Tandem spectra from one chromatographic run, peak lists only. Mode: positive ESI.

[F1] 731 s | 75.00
{"peaks": [[59.048, 100], [53.001, 20], [61.038, 15], [58.872, 9], [69.044, 8], [60.049, 7], [56.050, 6], [53.039, 4], [55.053, 3], [72.079, 3], [70.064, 3], [65.038, 3], [61.026, 3], [51.024, 3]]}

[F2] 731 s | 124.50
{"peaks": [[118.087, 100], [59.050, 31], [58.066, 27], [73.065, 23], [59.074, 19], [65.039, 16], [121.030, 15], [121.081, 13], [122.096, 12], [91.052, 11], [93.063, 11], [79.053, 10], [67.054, 10], [114.091, 9], [77.039, 8], [96.075, 8], [57.066, 7], [84.961, 7], [120.082, 7], [70.066, 6], [55.054, 6], [72.083, 6]]}

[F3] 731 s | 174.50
{"peaks": [[149.024, 100], [135.046, 75], [84.958, 59], [161.099, 44], [133.065, 41], [162.108, 40], [105.073, 39], [112.897, 36], [117.063, 36], [91.055, 35], [95.085, 34], [93.068, 32], [171.148, 32], [170.096, 32], [141.079, 31], [163.115, 31], [81.071, 28], [73.064, 27], [133.099, 27], [115.056, 26], [151.030, 25], [163.040, 24]]}

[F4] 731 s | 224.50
{"peaks": [[208.170, 100], [180.175, 66], [163.149, 35], [205.160, 31], [181.163, 27], [149.025, 27], [209.169, 25], [121.101, 18], [55.054, 16], [95.086, 15], [81.070, 14], [198.187, 14], [83.086, 12], [69.071, 12], [93.070, 11], [173.134, 10], [125.098, 10], [91.054, 9], [217.105, 9], [67.055, 9], [97.102, 9], [107.085, 9]]}

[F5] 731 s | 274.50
{"peaks": [[149.023, 100], [266.175, 16], [150.027, 8], [205.087, 6], [121.028, 4], [267.181, 3], [226.176, 3], [257.230, 3], [270.286, 3], [201.047, 2], [147.121, 2], [265.210, 2], [211.120, 2], [148.078, 2], [57.069, 2], [253.135, 2]]}

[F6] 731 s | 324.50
{"peaks": [[314.231, 100], [315.131, 43], [255.112, 42], [85.027, 35], [283.105, 33], [227.116, 26], [315.236, 22], [297.119, 15], [241.094, 13], [287.137, 11], [255.157, 11], [212.094, 10], [269.128, 10], [316.135, 8], [199.121, 8], [299.139, 7], [240.090, 7], [112.894, 7], [256.112, 6], [210.091, 6], [198.093, 5], [302.129, 5]]}

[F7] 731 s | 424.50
{"peaks": [[401.081, 100], [400.078, 63], [402.081, 56], [414.301, 27], [152.072, 21], [336.117, 17], [422.061, 16], [337.119, 13], [153.075, 12], [403.080, 10], [185.054, 10], [168.066, 9], [415.305, 9], [304.090, 9], [122.060, 7], [92.050, 7], [138.055, 7], [321.097, 5], [322.097, 5], [409.191, 5], [170.081, 4], [295.106, 4]]}

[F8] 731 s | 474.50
{"peaks": [[445.114, 100], [341.017, 84], [429.089, 82], [457.190, 53], [446.123, 40], [430.097, 36], [226.180, 34], [342.018, 31], [221.084, 31], [244.191, 29], [209.117, 27], [447.120, 25], [147.064, 25], [453.211, 25], [468.258, 23], [207.033, 22], [251.129, 22], [459.184, 22], [281.056, 21], [369.124, 21], [466.323, 19], [465.334, 19]]}

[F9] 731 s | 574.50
{"peaks": [[553.247, 100], [551.254, 76], [357.280, 76], [389.266, 57], [552.253, 52], [569.298, 52], [355.261, 48], [373.275, 38], [554.257, 34], [356.260, 28], [560.327, 27], [407.277, 26], [568.262, 25], [313.272, 24], [565.299, 23], [555.279, 23], [559.476, 23], [566.200, 21], [565.370, 21], [565.237, 20], [545.302, 19], [353.252, 18]]}

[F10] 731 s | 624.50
{"peaks": [[414.303, 100], [432.313, 64], [450.323, 40], [415.306, 36], [610.181, 34], [355.264, 28], [608.331, 26], [433.316, 24], [607.295, 22], [621.275, 21], [373.275, 19], [611.184, 17], [355.076, 16], [590.335, 15], [609.330, 15], [612.178, 14], [605.281, 13], [451.328, 12], [602.348, 10], [339.274, 10], [603.348, 9], [356.270, 9]]}

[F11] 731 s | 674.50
{"peaks": [[664.315, 100], [665.317, 50], [666.308, 26], [438.036, 14], [488.277, 14], [667.328, 14], [651.334, 10], [422.063, 9], [653.334, 7], [663.271, 5], [489.282, 5], [657.238, 5], [315.135, 5], [652.334, 5], [651.207, 5], [333.115, 5], [647.240, 5], [266.176, 4], [429.090, 4], [661.268, 4], [655.301, 4], [662.231, 4]]}

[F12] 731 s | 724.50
{"peaks": [[702.255, 100], [703.200, 87], [710.166, 76], [704.211, 67], [704.442, 49], [721.225, 48], [701.374, 47], [712.158, 45], [722.201, 40], [705.195, 39], [499.115, 36], [385.114, 36], [526.241, 35], [299.132, 32], [721.343, 31], [515.108, 29], [361.063, 29], [711.171, 29], [706.388, 28], [701.262, 27], [713.162, 26], [712.265, 26]]}

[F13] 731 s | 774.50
{"peaks": [[731.687, 100], [385.117, 72], [438.036, 65], [769.393, 58], [758.204, 42], [763.456, 41], [761.582, 39], [759.204, 38], [762.394, 35], [755.366, 35], [753.316, 34], [761.258, 33], [414.300, 33], [760.251, 32], [770.420, 28], [766.381, 28], [751.402, 27], [369.141, 26], [760.185, 25], [767.522, 25], [765.105, 24], [755.477, 24]]}

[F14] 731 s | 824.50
{"peaks": [[438.035, 100], [422.061, 23], [440.038, 22], [777.705, 21], [439.039, 19], [810.386, 19], [809.451, 17], [807.442, 16], [815.623, 14], [803.416, 14], [789.417, 14], [804.816, 13], [815.150, 12], [801.637, 11], [822.130, 11], [822.017, 11], [414.311, 11], [817.420, 10], [809.009, 10], [731.686, 10], [821.130, 10], [818.468, 10]]}

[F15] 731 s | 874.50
{"peaks": [[856.466, 100], [853.402, 85], [859.461, 75], [857.181, 69], [858.400, 66], [863.487, 66], [856.185, 59], [851.746, 55], [862.322, 52], [855.813, 50], [872.924, 49], [870.718, 47], [871.404, 47], [857.439, 47], [854.207, 43], [579.534, 43], [871.527, 42], [862.557, 41], [853.336, 41], [792.454, 40], [858.762, 40], [864.756, 38]]}

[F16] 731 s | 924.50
{"peaks": [[909.220, 100], [908.472, 98], [915.549, 90], [914.567, 90], [906.256, 89], [902.398, 82], [915.470, 74], [905.481, 69], [918.221, 69], [921.580, 63], [909.377, 61], [921.971, 58], [907.278, 58], [914.058, 58], [912.433, 56], [914.423, 56], [907.424, 55], [901.967, 55], [914.259, 53], [904.583, 52], [912.547, 50], [908.276, 50]]}

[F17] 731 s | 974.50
{"peaks": [[957.366, 100], [972.600, 87], [959.544, 80], [958.586, 80], [966.236, 77], [965.523, 73], [961.482, 73], [960.388, 71], [974.513, 65], [959.668, 65], [959.813, 65], [963.380, 63], [954.230, 61], [954.077, 61], [953.943, 61], [960.084, 57], [951.510, 55], [949.794, 53], [963.671, 52], [952.268, 52], [971.371, 50], [959.951, 48]]}

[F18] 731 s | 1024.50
{"peaks": [[1009.508, 100], [1020.117, 96], [1011.756, 92], [1009.114, 89], [1005.520, 84], [1002.076, 84], [1007.982, 84], [1010.830, 81], [1019.302, 74], [1008.620, 71], [1011.616, 69], [1003.973, 63], [996.494, 62], [1009.607, 58], [1015.828, 58], [1009.820, 58], [1020.554, 56], [1008.776, 53], [1019.098, 53], [1018.413, 53], [1014.305, 52], [1004.571, 52]]}

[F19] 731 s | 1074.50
{"peaks": [[1056.470, 100], [274.091, 85], [1058.713, 83], [1053.585, 83], [657.229, 81], [1053.125, 81], [1051.951, 80], [1060.173, 75], [204.086, 74], [1052.570, 73], [1067.408, 68], [1038.626, 64], [1052.930, 62], [1064.580, 60], [1055.469, 60], [1058.506, 60], [1056.656, 58], [366.145, 55], [1052.453, 53], [1055.379, 53], [1072.761, 51], [1065.362, 51]]}

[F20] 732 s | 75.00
{"peaks": [[59.049, 100], [69.046, 18], [53.002, 12], [70.067, 12], [61.029, 9], [53.038, 9], [60.054, 9], [57.035, 4], [67.054, 4], [63.996, 3], [52.021, 3], [61.042, 2], [57.073, 2]]}

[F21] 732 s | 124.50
{"peaks": [[58.065, 100], [118.086, 95], [59.050, 32], [59.073, 29], [65.040, 26], [122.095, 23], [114.093, 18], [73.066, 18], [70.064, 15], [121.029, 14], [77.040, 13], [91.055, 13], [107.085, 13], [72.079, 11], [93.060, 10], [61.028, 10], [109.014, 10], [103.051, 10], [51.022, 8], [55.055, 8], [121.102, 7], [109.062, 7]]}

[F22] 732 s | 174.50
{"peaks": [[149.025, 100], [162.111, 70], [170.100, 63], [84.961, 58], [135.045, 56], [163.043, 53], [114.961, 52], [73.066, 48], [160.089, 44], [91.056, 41], [159.094, 39], [135.107, 38], [133.064, 38], [171.122, 37], [121.027, 36], [128.061, 35], [108.072, 35], [81.072, 33], [143.077, 33], [117.072, 32], [77.040, 32], [152.057, 32]]}

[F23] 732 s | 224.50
{"peaks": [[208.169, 100], [180.174, 59], [163.148, 36], [209.164, 35], [205.157, 29], [149.022, 28], [181.158, 25], [93.068, 15], [81.068, 14], [198.183, 13], [167.994, 12], [173.131, 12], [220.180, 12], [55.052, 12], [95.085, 11], [83.084, 11], [159.065, 11], [121.100, 10], [131.083, 9], [129.068, 9], [107.085, 9], [145.100, 9]]}

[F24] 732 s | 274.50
{"peaks": [[149.022, 100], [266.171, 16], [150.025, 13], [205.089, 8], [257.222, 5], [121.028, 4], [267.172, 3], [57.069, 3], [270.275, 3], [175.110, 3], [201.046, 3], [223.100, 2], [147.113, 2], [251.109, 2], [191.087, 2], [149.097, 2], [197.111, 2], [196.094, 2]]}

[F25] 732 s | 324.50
{"peaks": [[314.232, 100], [315.133, 32], [85.026, 30], [255.114, 24], [315.236, 22], [283.106, 22], [227.117, 18], [297.121, 16], [255.157, 14], [287.138, 13], [269.128, 12], [316.137, 8], [241.097, 8], [256.116, 6], [299.141, 6], [317.116, 5], [301.135, 5], [212.098, 4], [228.122, 4], [199.120, 4], [112.895, 4], [284.112, 4]]}

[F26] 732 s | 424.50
{"peaks": [[401.083, 100], [400.080, 54], [402.079, 46], [152.071, 24], [414.301, 21], [337.121, 16], [153.074, 13], [422.060, 11], [138.053, 11], [168.066, 11], [92.049, 11], [336.117, 10], [185.054, 9], [304.088, 8], [403.086, 7], [122.059, 7], [303.082, 5], [169.069, 4], [415.305, 4], [216.034, 4], [413.286, 4], [305.088, 4]]}

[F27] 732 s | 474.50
{"peaks": [[445.117, 100], [341.017, 97], [429.091, 78], [457.182, 57], [446.119, 50], [447.117, 43], [343.025, 43], [430.092, 42], [226.179, 37], [251.129, 35], [147.064, 35], [462.161, 33], [342.027, 33], [244.191, 32], [463.282, 31], [431.092, 28], [453.294, 28], [453.201, 27], [221.085, 27], [467.205, 26], [468.254, 25], [463.144, 23]]}

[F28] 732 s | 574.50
{"peaks": [[357.276, 100], [551.253, 97], [553.237, 56], [355.258, 55], [389.270, 39], [373.272, 30], [554.252, 28], [552.247, 28], [358.280, 22], [353.248, 20], [568.334, 18], [356.265, 18], [568.218, 17], [468.246, 16], [569.273, 16], [561.230, 16], [562.283, 16], [371.254, 16], [564.393, 15], [559.333, 15], [561.379, 14], [565.274, 14]]}

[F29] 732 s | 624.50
{"peaks": [[414.302, 100], [432.312, 58], [450.323, 32], [415.305, 28], [355.262, 26], [610.185, 23], [373.274, 22], [607.299, 18], [433.314, 16], [355.072, 15], [611.185, 13], [608.341, 13], [609.329, 11], [451.322, 11], [605.286, 11], [621.266, 11], [339.270, 10], [590.332, 10], [612.184, 10], [602.353, 9], [447.253, 8], [613.199, 8]]}

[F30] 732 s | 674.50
{"peaks": [[664.306, 100], [665.311, 55], [666.315, 20], [438.030, 18], [488.273, 16], [667.333, 12], [422.060, 12], [651.324, 9], [315.115, 8], [266.174, 6], [661.251, 6], [657.230, 6], [659.217, 6], [489.283, 6], [660.424, 6], [652.340, 6], [662.249, 6], [653.320, 5], [282.146, 5], [668.312, 5], [647.238, 5], [669.245, 4]]}

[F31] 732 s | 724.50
{"peaks": [[703.207, 100], [702.264, 93], [721.229, 72], [704.447, 52], [710.176, 51], [704.201, 51], [703.265, 50], [499.114, 47], [707.230, 43], [692.161, 43], [526.220, 36], [701.383, 36], [705.198, 35], [722.224, 35], [708.302, 30], [711.324, 30], [719.388, 29], [715.337, 29], [709.400, 29], [703.338, 29], [719.265, 28], [718.240, 26]]}

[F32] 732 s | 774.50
{"peaks": [[731.681, 100], [769.401, 73], [438.034, 62], [385.114, 55], [758.209, 48], [724.265, 44], [751.417, 43], [767.378, 38], [761.139, 37], [770.407, 34], [754.413, 34], [760.219, 33], [761.380, 32], [759.224, 30], [762.221, 29], [762.962, 29], [767.243, 28], [740.221, 27], [633.783, 26], [764.410, 24], [771.396, 24], [772.354, 24]]}

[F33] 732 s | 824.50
{"peaks": [[438.033, 100], [804.425, 25], [777.682, 21], [422.057, 20], [810.421, 19], [820.331, 18], [731.697, 15], [439.029, 14], [818.437, 14], [440.036, 14], [809.390, 13], [801.379, 13], [811.308, 13], [820.195, 12], [815.461, 12], [813.332, 12], [818.779, 11], [818.328, 11], [813.378, 11], [786.249, 11], [810.327, 10], [808.203, 10]]}

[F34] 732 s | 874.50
{"peaks": [[854.412, 100], [853.420, 94], [855.559, 94], [871.542, 81], [577.525, 80], [872.138, 78], [852.359, 77], [850.775, 74], [857.455, 72], [855.051, 72], [853.467, 69], [872.438, 67], [855.448, 67], [861.689, 66], [854.922, 66], [853.736, 66], [868.383, 64], [870.299, 64], [678.399, 64], [862.357, 61], [579.540, 59], [855.191, 58]]}

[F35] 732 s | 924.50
{"peaks": [[903.701, 100], [912.529, 96], [915.262, 87], [914.677, 85], [911.457, 82], [915.398, 80], [913.960, 74], [922.485, 69], [910.167, 66], [906.453, 66], [920.542, 64], [905.768, 64], [912.008, 64], [905.172, 60], [916.584, 56], [916.091, 53], [903.548, 52], [921.144, 50], [910.334, 50], [909.220, 50], [913.388, 48], [910.582, 48]]}

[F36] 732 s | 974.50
{"peaks": [[959.672, 100], [957.512, 85], [959.950, 81], [972.878, 73], [965.521, 72], [953.952, 67], [960.250, 65], [956.566, 65], [971.258, 60], [957.231, 56], [949.976, 55], [953.808, 54], [971.531, 53], [969.525, 53], [970.340, 52], [954.682, 52], [950.374, 49], [954.240, 48], [953.339, 47], [963.242, 46], [965.669, 44], [954.120, 44]]}

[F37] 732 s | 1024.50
{"peaks": [[1007.478, 100], [1009.374, 96], [1001.944, 89], [1014.951, 74], [657.236, 73], [1010.265, 61], [1011.937, 59], [1007.648, 59], [366.143, 58], [1005.112, 53], [1012.510, 53], [1013.937, 51], [1012.353, 49], [1001.519, 47], [1019.545, 45], [1008.593, 45], [1014.515, 43], [1008.955, 41], [1019.437, 41], [1010.953, 41], [1006.688, 41], [1002.411, 40]]}

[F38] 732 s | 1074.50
{"peaks": [[1064.365, 100], [1069.916, 93], [1058.926, 75], [1054.096, 75], [274.095, 67], [1052.392, 64], [1055.490, 60], [1068.812, 58], [1064.000, 57], [657.238, 56], [1066.731, 54], [1066.861, 54], [1071.102, 53], [1059.475, 53], [1056.047, 53], [1066.279, 51], [1067.639, 49], [1071.890, 49], [1070.367, 49], [1064.572, 49], [1056.654, 49], [1054.845, 48]]}

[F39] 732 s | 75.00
{"peaks": [[59.048, 100], [69.045, 22], [61.028, 17], [53.001, 15], [70.065, 11], [60.049, 7], [50.014, 7], [53.037, 6], [58.869, 5], [52.031, 5], [72.079, 4], [60.080, 4], [61.039, 4], [54.035, 4], [53.999, 4], [56.049, 3], [55.053, 3], [67.989, 3], [58.027, 3]]}

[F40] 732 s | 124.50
{"peaks": [[118.086, 100], [58.064, 69], [59.048, 49], [72.080, 34], [73.063, 29], [59.070, 25], [120.082, 23], [65.037, 23], [96.062, 19], [109.006, 18], [70.063, 18], [121.027, 18], [61.034, 17], [119.087, 17], [109.070, 17], [77.039, 16], [91.053, 12], [115.055, 9], [108.075, 9], [51.023, 9], [114.088, 9], [93.070, 9]]}

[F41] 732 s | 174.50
{"peaks": [[149.024, 100], [162.117, 63], [135.044, 54], [163.042, 53], [170.095, 43], [105.071, 36], [107.087, 34], [161.098, 31], [141.960, 30], [165.073, 27], [147.085, 27], [159.086, 25], [112.897, 25], [73.065, 24], [142.994, 23], [163.122, 22], [151.115, 21], [149.108, 20], [69.070, 20], [130.067, 19], [137.095, 19], [135.113, 19]]}

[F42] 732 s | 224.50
{"peaks": [[208.169, 100], [180.173, 68], [163.147, 39], [149.022, 34], [181.163, 25], [205.157, 24], [95.085, 22], [209.167, 19], [81.068, 17], [198.186, 17], [55.053, 15], [83.085, 15], [165.051, 15], [93.070, 15], [159.063, 14], [121.100, 13], [69.069, 13], [57.069, 10], [220.183, 10], [67.053, 10], [203.065, 10], [97.100, 10]]}

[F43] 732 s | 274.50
{"peaks": [[149.023, 100], [266.171, 16], [150.025, 10], [205.087, 8], [267.172, 4], [121.029, 4], [226.180, 3], [165.056, 3], [270.281, 3], [257.224, 3], [227.140, 2], [57.069, 2], [203.103, 2]]}

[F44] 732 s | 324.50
{"peaks": [[314.236, 100], [85.029, 40], [315.138, 28], [315.237, 26], [227.118, 22], [255.117, 18], [255.161, 14], [283.110, 12], [297.128, 10], [287.143, 9], [269.130, 8], [241.101, 7], [212.098, 6], [316.138, 5], [316.244, 4], [240.090, 4], [299.140, 4], [199.125, 4], [302.231, 4], [153.127, 3], [112.897, 3], [135.117, 3]]}

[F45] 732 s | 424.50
{"peaks": [[401.081, 100], [402.077, 45], [400.076, 36], [414.300, 28], [152.070, 22], [337.114, 19], [336.113, 17], [422.059, 14], [168.066, 10], [304.088, 10], [138.053, 9], [153.074, 9], [403.076, 8], [92.050, 8], [122.060, 7], [185.052, 6], [415.304, 6], [186.053, 5], [339.267, 5], [169.068, 4], [413.289, 3], [412.285, 3]]}

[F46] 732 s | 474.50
{"peaks": [[341.020, 100], [445.116, 62], [429.084, 60], [430.085, 39], [447.116, 33], [470.269, 32], [147.064, 32], [343.013, 32], [342.016, 29], [431.081, 29], [446.118, 28], [226.178, 25], [459.175, 24], [457.180, 24], [457.226, 23], [221.082, 21], [369.123, 20], [463.260, 20], [461.262, 19], [207.027, 18], [455.141, 18], [467.372, 18]]}

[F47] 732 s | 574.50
{"peaks": [[357.281, 100], [551.265, 65], [553.247, 44], [389.271, 32], [552.253, 31], [358.286, 29], [355.263, 24], [561.302, 23], [554.245, 19], [375.288, 17], [567.296, 17], [564.351, 17], [373.275, 17], [565.344, 14], [353.253, 13], [555.265, 13], [557.396, 13], [133.090, 12], [562.241, 12], [407.279, 12], [563.369, 12], [563.301, 11]]}

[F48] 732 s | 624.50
{"peaks": [[414.304, 100], [432.312, 71], [415.305, 38], [450.321, 36], [607.293, 26], [355.265, 25], [355.070, 23], [433.314, 22], [610.192, 21], [611.186, 21], [373.271, 19], [590.335, 16], [609.336, 16], [621.271, 16], [608.346, 15], [612.186, 12], [339.270, 12], [451.323, 11], [602.356, 10], [356.267, 10], [447.259, 9], [356.071, 9]]}

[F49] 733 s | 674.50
{"peaks": [[664.307, 100], [665.310, 48], [438.034, 20], [666.310, 20], [667.339, 19], [488.273, 12], [651.339, 12], [315.117, 10], [650.328, 9], [661.251, 9], [282.147, 8], [668.333, 8], [529.202, 7], [669.237, 7], [629.225, 7], [422.054, 7], [653.355, 6], [652.333, 6], [665.238, 6], [669.325, 6], [645.258, 6], [657.341, 6]]}

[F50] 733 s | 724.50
{"peaks": [[703.203, 100], [702.259, 80], [721.202, 66], [722.213, 63], [499.119, 59], [704.194, 54], [712.169, 43], [710.168, 39], [721.351, 34], [704.442, 31], [713.451, 30], [438.020, 30], [701.364, 29], [684.271, 27], [515.104, 27], [705.253, 26], [705.344, 25], [715.404, 25], [704.297, 25], [694.143, 25], [685.198, 25], [711.164, 23]]}

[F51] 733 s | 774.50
{"peaks": [[769.391, 100], [731.699, 99], [767.363, 78], [765.349, 70], [753.302, 63], [770.391, 59], [771.387, 58], [772.402, 56], [758.228, 54], [438.032, 44], [760.240, 43], [759.379, 40], [758.290, 40], [758.391, 40], [429.080, 40], [633.788, 40], [757.362, 37], [754.369, 37], [756.317, 37], [759.212, 36], [768.323, 34], [764.347, 34]]}

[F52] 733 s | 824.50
{"peaks": [[438.037, 100], [422.065, 36], [810.409, 23], [777.701, 22], [811.448, 22], [822.529, 21], [439.040, 19], [804.274, 18], [824.499, 16], [796.060, 14], [807.336, 13], [801.181, 13], [804.452, 13], [812.438, 13], [803.251, 13], [814.450, 12], [817.481, 12], [440.036, 11], [810.055, 11], [568.358, 11], [821.146, 11], [816.480, 11]]}

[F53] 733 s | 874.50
{"peaks": [[854.422, 100], [853.444, 90], [579.544, 75], [852.526, 67], [857.323, 66], [857.755, 66], [864.771, 66], [867.439, 62], [858.183, 60], [861.483, 58], [852.815, 58], [865.075, 56], [863.996, 56], [865.512, 52], [858.676, 50], [786.431, 50], [844.679, 49], [865.311, 48], [864.442, 48], [854.568, 44], [855.523, 44], [577.519, 43]]}

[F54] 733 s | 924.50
{"peaks": [[914.550, 100], [910.481, 98], [915.391, 68], [920.553, 67], [910.983, 64], [913.724, 64], [855.443, 62], [912.644, 62], [910.339, 58], [918.264, 56], [911.530, 56], [903.295, 53], [908.955, 52], [917.312, 50], [914.032, 50], [911.393, 50], [915.052, 50], [917.510, 46], [914.735, 46], [921.991, 46], [908.225, 45], [915.468, 44]]}

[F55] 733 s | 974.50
{"peaks": [[959.804, 100], [957.519, 100], [965.527, 90], [953.940, 86], [954.082, 86], [957.950, 78], [971.381, 77], [956.156, 76], [960.081, 73], [968.799, 69], [969.950, 67], [965.667, 67], [966.098, 59], [956.487, 59], [959.662, 59], [956.789, 58], [957.371, 57], [959.964, 55], [951.365, 54], [958.153, 53], [960.231, 51], [953.385, 51]]}

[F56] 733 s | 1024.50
{"peaks": [[1013.027, 100], [1001.514, 94], [1010.265, 87], [1011.298, 86], [1007.252, 86], [1008.598, 81], [1016.916, 76], [960.098, 73], [1019.525, 73], [1020.599, 73], [1005.686, 70], [1004.671, 69], [995.580, 69], [1011.135, 68], [1013.097, 65], [1021.520, 65], [1008.795, 65], [1016.214, 62], [1012.094, 62], [366.139, 60], [1015.105, 59], [1010.426, 57]]}

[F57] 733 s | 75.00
{"peaks": [[59.049, 100], [53.002, 23], [57.035, 11], [61.030, 10], [60.050, 10], [69.045, 8], [55.055, 8], [72.083, 8], [61.041, 6], [60.082, 6], [70.064, 6], [53.038, 5], [57.059, 5], [56.051, 5], [50.015, 4], [51.025, 2]]}

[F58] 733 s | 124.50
{"peaks": [[118.084, 100], [58.064, 59], [59.049, 36], [121.026, 29], [65.038, 19], [59.071, 18], [73.063, 15], [119.089, 14], [93.059, 14], [114.090, 12], [70.065, 12], [61.063, 10], [84.959, 10], [83.081, 10], [111.080, 9], [106.064, 8], [72.078, 8], [122.055, 8], [108.075, 7], [100.075, 7], [51.021, 7], [91.050, 7]]}

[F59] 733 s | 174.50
{"peaks": [[149.024, 100], [135.042, 73], [171.097, 51], [163.039, 50], [135.094, 49], [84.959, 42], [162.109, 40], [107.046, 40], [139.079, 40], [129.065, 36], [158.098, 35], [117.061, 34], [172.094, 32], [123.113, 31], [157.074, 31], [133.069, 29], [91.054, 28], [114.954, 28], [142.993, 27], [163.073, 26], [105.069, 25], [88.017, 25]]}

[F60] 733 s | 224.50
{"peaks": [[208.169, 100], [180.173, 60], [205.157, 33], [149.022, 32], [209.162, 31], [163.147, 25], [181.163, 21], [198.181, 18], [207.164, 17], [95.083, 17], [69.069, 15], [121.100, 15], [220.179, 12], [93.068, 12], [159.064, 12], [81.069, 12], [55.054, 11], [179.139, 11], [83.084, 11], [165.053, 11], [131.083, 10], [222.113, 10]]}

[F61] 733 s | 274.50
{"peaks": [[149.024, 100], [266.174, 15], [150.027, 11], [201.048, 4], [205.086, 4], [257.231, 3], [121.030, 3], [57.070, 3], [265.173, 3], [267.175, 3], [161.097, 3], [233.229, 3], [263.101, 2], [226.181, 2], [245.134, 2], [251.147, 2], [135.120, 2]]}

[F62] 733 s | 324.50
{"peaks": [[314.230, 100], [85.027, 40], [315.236, 20], [315.135, 19], [255.109, 16], [255.158, 14], [283.106, 13], [241.096, 13], [227.114, 12], [287.135, 10], [297.119, 8], [212.100, 6], [269.128, 6], [228.121, 5], [301.127, 5], [215.117, 5], [305.159, 4], [288.139, 4], [199.124, 4], [144.099, 4], [256.115, 4], [319.122, 3]]}

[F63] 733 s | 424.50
{"peaks": [[401.081, 100], [402.078, 42], [400.078, 35], [152.070, 22], [414.299, 22], [337.120, 15], [422.059, 15], [336.116, 13], [153.074, 13], [168.065, 10], [92.048, 8], [138.053, 7], [415.309, 7], [122.059, 7], [185.051, 7], [412.285, 7], [403.075, 7], [185.121, 6], [413.133, 6], [304.085, 5], [169.067, 5], [321.090, 5]]}

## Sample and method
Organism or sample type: Homo sapiens
Mass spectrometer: TripleTOF 5600+
Method: SWATH positive mode
Material: serum
Clinical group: NASH with hepatocellular carcinoma
Dataset: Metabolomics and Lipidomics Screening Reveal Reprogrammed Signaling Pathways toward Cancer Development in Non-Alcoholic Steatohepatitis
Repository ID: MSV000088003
